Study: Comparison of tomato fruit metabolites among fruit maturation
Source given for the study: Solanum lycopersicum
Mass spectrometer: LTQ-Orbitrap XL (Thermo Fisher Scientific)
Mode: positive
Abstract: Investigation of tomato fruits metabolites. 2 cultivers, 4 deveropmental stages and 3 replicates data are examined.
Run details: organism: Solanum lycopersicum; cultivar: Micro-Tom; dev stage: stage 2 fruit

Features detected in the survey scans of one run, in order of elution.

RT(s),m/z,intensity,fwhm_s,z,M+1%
1238,637.311,1.1e5,20,-,-
1238,189.747,9.7e4,27,-,-
1238,289.092,9.6e4,21,-,-
1238,189.726,8.8e4,24,-,-
1238,578.217,8.8e4,6,-,-
1238,657.829,8.7e4,13,-,-
1238,578.261,8.7e4,11,-,-
1238,326.011,8.5e4,11,-,-
1238,474.182,8.5e4,15,-,-
1238,197.967,8.3e4,13,-,-
1238,284.018,7.6e4,19,-,-
1238,189.717,7.4e4,24,-,-
1238,644.274,7.1e4,21,2,67
1238,189.706,6.9e4,20,-,-
1238,834.408,6.5e4,27,-,-
1238,189.776,6.3e4,20,-,-
1238,189.698,5.4e4,18,-,-
1238,189.787,5.2e4,14,-,-
1238,189.798,4.2e4,8,-,-
1239,946.501,3.0e5,18,1,44
1239,1270.854,2.1e5,7,1,45
1239,327.282,2.0e5,8,-,-
1239,189.736,1.8e5,13,-,-
1239,663.769,1.7e5,24,-,-
1239,437.525,1.6e5,9,-,-
1239,578.109,1.6e5,8,-,-
1239,1270.706,1.4e5,11,-,-
1239,197.971,1.2e5,14,-,-
1239,472.244,1.2e5,18,-,-
1239,647.786,1.2e5,29,-,-
1239,198.718,1.1e5,17,-,-
1239,327.292,1.0e5,13,-,-
1239,578.165,9.9e4,7,-,-
1239,803.727,9.9e4,11,3,85
1239,814.368,9.8e4,18,-,-
1239,863.881,9.5e4,15,2,89
1239,814.539,9.5e4,14,-,-
1239,189.721,9.1e4,18,-,-
1239,680.031,8.9e4,15,-,-
1239,1271.945,8.2e4,17,-,-
1239,189.745,8.1e4,24,-,-
1239,959.697,7.7e4,14,-,-
1239,346.955,7.6e4,18,-,-
1239,189.770,7.2e4,23,-,-
1239,189.778,6.8e4,17,-,-
1239,189.773,6.6e4,20,-,-
1239,189.692,6.2e4,18,-,-
1239,189.784,6.1e4,18,-,-
1239,198.743,6.0e4,13,-,-
1239,309.988,5.8e4,20,-,-
1241,490.353,3.2e5,10,1,35
1241,407.733,3.2e5,20,2,45
1241,241.071,2.9e5,23,-,-
1241,115.039,2.1e5,24,-,-
1241,655.286,2.0e5,8,-,-
1241,554.288,1.9e5,8,-,-
1241,472.342,1.6e5,6,-,-
1241,641.550,1.6e5,14,-,-
1241,578.063,1.5e5,10,-,-
1241,189.739,1.5e5,17,-,-
1241,1271.357,1.5e5,14,3,152
1241,317.903,1.4e5,15,-,-
1241,1189.580,1.1e5,8,2,138
1241,141.513,1.1e5,11,-,-
1241,271.081,9.5e4,21,-,-
1241,1272.156,9.3e4,10,-,-
1241,189.753,8.2e4,23,-,-
1241,198.730,8.1e4,14,-,-
1241,578.143,8.0e4,16,-,-
1241,189.719,7.8e4,24,-,-
1241,702.330,7.7e4,18,-,-
1241,655.788,7.4e4,7,-,-
1241,644.366,7.3e4,28,-,-
1241,936.517,7.3e4,13,-,-
1241,189.761,7.1e4,24,-,-
1241,198.735,7.0e4,20,-,-
1241,644.265,6.9e4,21,2,69
1241,856.730,6.6e4,21,-,-
1241,540.612,5.9e4,32,-,-
1241,189.781,5.5e4,17,-,-
1241,1260.154,4.3e4,8,-,-
1241,189.675,3.8e4,11,-,-
1242,636.810,3.5e5,20,-,-
1242,658.290,2.8e5,28,-,-
1242,647.299,1.9e5,14,2,53
1242,317.653,1.9e5,15,2,25
1242,203.615,1.4e5,21,-,-
1242,811.919,1.3e5,37,-,-
1242,592.371,1.1e5,21,-,-
1242,940.445,1.0e5,16,-,-
1242,793.390,1.0e5,11,3,112
1242,133.050,1.0e5,18,-,-
1242,578.087,1.0e5,7,-,-
1242,189.729,1.0e5,14,-,-
1242,355.160,9.5e4,18,-,-
1242,317.778,9.4e4,14,-,-
1242,197.973,8.8e4,13,-,-
1242,686.770,8.8e4,20,-,-
1242,1042.532,8.2e4,10,2,96
1242,641.270,7.5e4,30,-,-
1242,189.712,7.2e4,23,-,-
1242,189.715,7.1e4,24,-,-
1242,189.700,6.9e4,11,-,-
1242,421.134,6.8e4,18,-,-
1242,108.502,6.7e4,14,-,-
1242,277.092,6.2e4,13,-,-
1242,189.687,6.1e4,17,-,-
1242,432.198,5.4e4,10,-,-
1242,189.803,4.8e4,13,-,-
1242,855.066,4.3e4,10,-,-
1244,868.730,3.2e5,21,3,111
1244,327.276,1.8e5,11,-,-
1244,189.742,1.3e5,20,-,-
1244,198.721,1.3e5,18,-,-
1244,1270.368,9.3e4,15,-,-
1244,189.750,8.7e4,24,-,-
1244,198.727,8.6e4,21,-,-
1244,307.991,8.1e4,24,-,-
1244,646.046,7.9e4,22,-,-
1244,189.764,7.7e4,23,-,-
1244,658.336,7.5e4,17,-,-
1244,189.703,7.5e4,21,-,-
1244,668.293,7.2e4,8,-,-
1244,189.767,6.8e4,23,-,-
1244,457.139,6.6e4,23,-,-
1244,592.351,6.3e4,15,-,-
1244,328.008,6.2e4,11,-,-
1244,295.111,5.9e4,20,-,-
1244,1270.340,5.6e4,8,-,-
1244,161.206,5.3e4,25,-,-
1244,189.792,5.0e4,15,-,-
1244,189.790,4.5e4,15,-,-
1244,589.198,4.2e4,11,-,-
1244,123.173,4.0e4,7,-,-
1244,163.102,3.8e4,11,-,-
1245,866.047,2.6e5,18,-,-
1245,814.497,2.4e5,10,1,57
1245,814.431,2.3e5,13,-,-
1245,645.796,1.7e5,17,-,-
1245,644.797,1.2e5,14,-,-
1245,1271.041,1.2e5,11,2,121
1245,297.106,1.2e5,23,-,-
1245,646.827,1.2e5,23,-,-
1245,701.828,1.1e5,13,-,-
1245,189.732,1.1e5,24,-,-
1245,189.723,9.2e4,24,-,-
1245,641.801,9.2e4,18,-,-
1245,1271.423,9.0e4,10,-,-
1245,189.759,8.9e4,23,-,-
1245,578.251,8.8e4,27,-,-
1245,295.108,8.8e4,15,-,-
1245,189.756,7.4e4,24,-,-
1245,644.849,7.0e4,18,2,100
1245,189.709,6.5e4,24,-,-
1245,189.695,6.4e4,17,-,-
1245,578.120,6.4e4,14,-,-
1245,198.710,4.7e4,11,-,-
1246,855.393,3.2e5,15,1,37
1246,814.485,3.0e5,19,1,60
1246,1271.662,2.9e5,15,-,-
1246,814.427,2.5e5,21,-,-
1246,856.062,2.3e5,18,-,-
1246,644.301,2.1e5,22,2,43
1246,1270.536,2.1e5,15,1,72
1246,431.530,1.5e5,30,-,-
1246,578.451,1.4e5,8,-,-
1246,442.848,1.3e5,30,-,-
1246,198.724,1.2e5,22,-,-
1246,414.337,9.7e4,7,-,-
1246,198.719,8.9e4,14,-,-
1246,457.132,8.5e4,20,-,-
1246,652.426,8.4e4,13,-,-
1246,939.943,7.7e4,11,-,-
1246,556.285,5.3e4,25,-,-
1246,755.428,4.6e4,25,-,-
1248,663.267,3.2e5,25,-,-
1248,489.261,2.9e5,20,-,-
1248,853.082,2.1e5,20,-,-
1248,685.769,1.6e5,25,-,-
1248,574.374,1.3e5,14,-,-
1248,669.794,1.2e5,17,2,69
1248,525.778,1.1e5,15,2,40
1248,814.389,9.4e4,18,-,-
1248,525.286,9.2e4,8,1,56
1248,327.264,8.9e4,6,-,-
1248,861.381,7.9e4,10,2,85
1248,578.172,7.2e4,15,-,-
1248,1030.523,5.1e4,13,-,-
1248,644.865,4.0e4,17,-,-
1249,1279.121,2.9e5,20,-,-
1249,645.544,2.5e5,8,-,-
1249,578.405,2.4e5,11,1,34
1249,1160.578,1.8e5,11,2,120
1249,645.296,1.6e5,10,-,-
1249,578.344,7.6e4,15,-,-
1249,161.080,7.2e4,27,-,-
1249,644.254,6.5e4,15,2,54
1249,875.726,5.5e4,14,-,-
1249,644.878,4.9e4,15,-,-
1251,855.727,2.9e5,14,-,-
1251,852.867,2.2e5,13,2,78
1251,1034.553,2.2e5,13,1,44
1251,327.270,1.4e5,6,-,-
1251,496.877,1.1e5,20,3,70
1251,444.751,1.1e5,20,2,50
1251,862.730,6.9e4,21,-,-
1251,1270.525,6.7e4,7,-,-
1251,644.780,5.8e4,11,-,-
1251,737.818,5.8e4,30,-,-
1251,644.857,5.5e4,14,-,-
1251,197.976,4.9e4,20,-,-
1251,658.837,4.9e4,14,-,-
1251,1048.532,4.6e4,13,-,-
1251,687.272,4.4e4,13,-,-
1251,524.278,4.4e4,7,-,-
1252,646.798,3.3e5,27,-,-
1252,442.180,3.0e5,15,3,87
1252,273.076,1.3e5,11,-,-
1252,578.390,7.0e4,11,-,-
1252,578.288,6.5e4,13,-,-
1252,888.495,6.2e4,13,-,-
1252,581.236,5.8e4,11,-,-
1252,103.112,5.8e4,300,-,-
1252,116.728,4.9e4,13,-,-
1252,260.085,4.1e4,7,-,-
1253,443.182,1.1e5,14,-,-
1253,648.288,9.6e4,24,-,-
1253,327.281,7.2e4,8,-,-
1253,667.792,6.9e4,32,-,-
1253,657.328,6.5e4,17,-,-
1253,1442.984,6.1e4,10,3,157
1253,1027.770,5.6e4,11,-,-
1253,915.749,4.5e4,13,-,-
1255,670.788,2.1e5,28,2,62
1255,658.792,1.4e5,24,-,-
1255,431.864,1.3e5,30,-,-
1255,1169.582,7.3e4,8,1,43
1255,1037.422,7.2e4,10,3,133
1255,615.225,6.1e4,6,-,-
1255,578.213,5.5e4,13,-,-
1255,905.848,5.1e4,10,2,77
1255,456.950,5.0e4,8,-,-
1255,1028.104,4.8e4,6,-,-
1255,161.044,4.1e4,21,-,-
1256,949.261,2.4e5,9,1,51
1256,163.039,1.9e5,6,-,-
1258,612.411,1.4e5,13,1,37
1258,692.312,1.4e5,9,1,31
1258,920.326,1.0e5,11,2,156
1258,1160.949,1.0e5,7,-,-
1258,608.898,1.0e5,9,3,87
1258,534.161,8.1e4,12,1,26
1258,915.852,7.1e4,9,2,81
1258,1161.450,6.5e4,7,-,-
1258,100.265,6.1e4,9,-,-
1258,198.097,5.7e4,151,-,-
1258,100.321,5.7e4,7,-,-
1258,614.222,4.2e4,9,-,-
1258,497.546,4.2e4,10,-,-
1258,738.319,4.2e4,7,-,-
1259,543.296,1.6e5,13,2,65
1259,1068.559,1.5e5,13,1,50
1259,355.102,1.3e5,10,1,16
1259,1050.288,1.1e5,9,1,72
1259,1033.261,7.8e4,7,1,68
1259,912.844,4.3e4,10,2,83
1260,450.358,5.0e4,13,-,-
1260,298.557,4.5e4,10,-,-
1260,801.360,4.0e4,9,-,-
1264,1032.538,8.9e4,10,1,63
1264,548.307,4.6e4,24,-,-
1264,533.283,4.1e4,15,-,-
1265,102.056,7.8e4,8,-,-
1265,668.401,6.3e4,25,1,35
1265,731.328,4.7e4,10,2,48
1267,534.248,9.2e4,13,1,23
1267,610.395,9.2e4,11,-,-
1267,542.288,4.8e4,13,-,-
1267,327.287,4.0e4,16,-,-
1267,254.102,3.8e4,183,-,-
1269,102.056,2.7e5,5,-,-
1269,1284.586,1.5e5,11,1,56
1269,1240.596,1.4e5,11,1,65
1270,457.207,3.3e5,11,1,23
1270,666.385,2.2e5,11,1,40
1270,549.296,1.1e5,14,2,87
1272,624.411,1.2e5,11,1,45
1272,539.775,1.0e5,10,2,59
1272,620.801,8.0e4,10,2,59
1272,839.335,6.4e4,15,1,46
1272,1080.559,6.1e4,12,1,56
1273,388.175,1.8e5,15,1,21
1273,567.255,7.3e4,14,1,27
1275,857.345,6.8e4,13,1,48
1278,550.228,1.2e5,16,1,31
1279,968.506,6.1e4,8,1,51
1279,638.320,4.2e4,13,2,73
1280,102.168,3.5e5,13,-,-
1284,563.294,6.9e4,10,2,66
1287,918.398,9.0e4,5,-,-
1287,634.395,4.9e4,9,-,-
1287,259.191,3.9e4,19,-,-
1288,918.568,1.4e5,19,-,-
1288,918.341,7.2e4,6,3,106
1288,578.312,5.2e4,10,-,-
1288,841.219,4.9e4,6,-,-
1288,918.875,4.1e4,12,2,137
1289,919.476,1.7e5,10,-,-
1289,501.733,1.5e5,15,1,20
1289,918.652,1.1e5,12,1,52
1289,918.611,7.3e4,20,1,67
1289,493.744,6.7e4,16,2,56
1289,1020.298,5.8e4,11,1,65
1289,314.163,5.6e4,17,-,-
1289,918.775,4.5e4,15,-,-
1289,616.340,4.3e4,14,-,-
1289,919.675,4.0e4,16,3,178
1289,969.402,3.8e4,7,-,-
1290,297.704,3.3e5,13,2,33
1290,919.008,3.1e5,10,1,23
1290,486.212,2.5e5,15,2,87
1290,459.756,2.3e5,13,2,71
1290,666.385,1.9e5,11,1,40
1290,289.092,1.8e5,15,-,-
1290,471.735,1.1e5,11,2,58
1290,148.600,7.6e4,13,-,-
1290,198.734,6.7e4,11,-,-
1290,327.282,6.4e4,7,-,-
1290,918.298,6.1e4,9,3,161
1290,482.285,5.8e4,20,-,-
1290,919.604,5.7e4,16,-,-
1290,390.709,5.4e4,6,-,-
1291,487.166,2.9e5,13,1,19
1291,478.734,2.4e5,19,2,46
1291,481.738,2.1e5,13,2,40
1291,229.627,2.0e5,15,2,16
1291,271.081,1.3e5,13,-,-
1291,319.489,1.3e5,15,3,60
1291,229.878,9.9e4,16,-,-
1291,102.391,8.3e4,15,-,-
1291,324.813,7.8e4,10,3,57
1291,540.612,7.2e4,11,-,-
1291,919.575,6.7e4,11,-,-
1291,578.279,6.4e4,9,-,-
1291,1152.679,6.1e4,11,1,85
1291,146.053,5.8e4,17,-,-
1291,918.255,5.6e4,16,3,217
1291,198.732,5.0e4,12,-,-
1291,684.396,4.9e4,10,-,-
1291,925.002,4.6e4,15,1,47
1291,189.742,4.4e4,20,-,-
1291,912.076,4.3e4,13,1,42
1291,578.147,4.0e4,15,-,-
1291,918.836,3.9e4,12,2,89
1291,189.761,3.9e4,21,-,-
1293,570.283,1.7e5,10,2,62
1293,683.182,9.2e4,10,1,33
1293,198.738,8.1e4,20,-,-
1293,919.436,7.6e4,14,-,-
1293,502.234,7.3e4,15,2,43
1293,918.719,6.1e4,10,1,51
1293,504.332,4.9e4,11,-,-
1293,509.719,4.8e4,12,2,59
1293,918.233,4.5e4,9,2,88
1293,918.192,4.0e4,17,2,159
1293,918.204,3.9e4,9,2,99
1294,919.553,1.9e5,16,1,25
1294,579.288,1.3e5,10,2,67
1294,918.421,9.4e4,20,1,70
1294,918.351,7.6e4,16,3,84
1294,578.078,4.7e4,6,-,-
1294,189.746,4.5e4,17,-,-
1294,578.004,4.2e4,6,-,-
1294,918.821,4.0e4,10,2,80
1295,918.445,2.3e5,10,1,49
1295,594.427,1.2e5,14,1,40
1295,784.448,9.7e4,11,1,69
1295,594.373,9.0e4,15,-,-
1295,578.036,5.4e4,6,-,-
1296,896.464,1.8e5,10,1,48
1296,562.286,1.3e5,11,2,75
1296,643.312,8.1e4,12,2,58
1296,465.139,7.3e4,9,-,-
1296,629.816,6.8e4,7,-,-
1296,578.089,4.2e4,11,-,-
1296,578.050,4.1e4,9,-,-
1296,597.181,3.9e4,7,-,-
1296,468.282,3.9e4,15,-,-
1298,650.390,2.9e5,10,1,35
1298,918.629,8.0e4,17,1,51
1298,812.443,5.7e4,12,1,37
1298,488.337,5.2e4,10,-,-
1298,1012.511,4.2e4,10,-,-
1298,303.086,4.1e4,11,-,-
1299,919.251,2.4e5,11,1,47
1299,1106.538,7.1e4,9,1,63
1299,327.298,3.9e4,6,-,-
1300,919.478,1.1e5,8,-,-
1300,1020.298,5.5e4,9,1,49
1300,1003.272,4.0e4,10,1,54
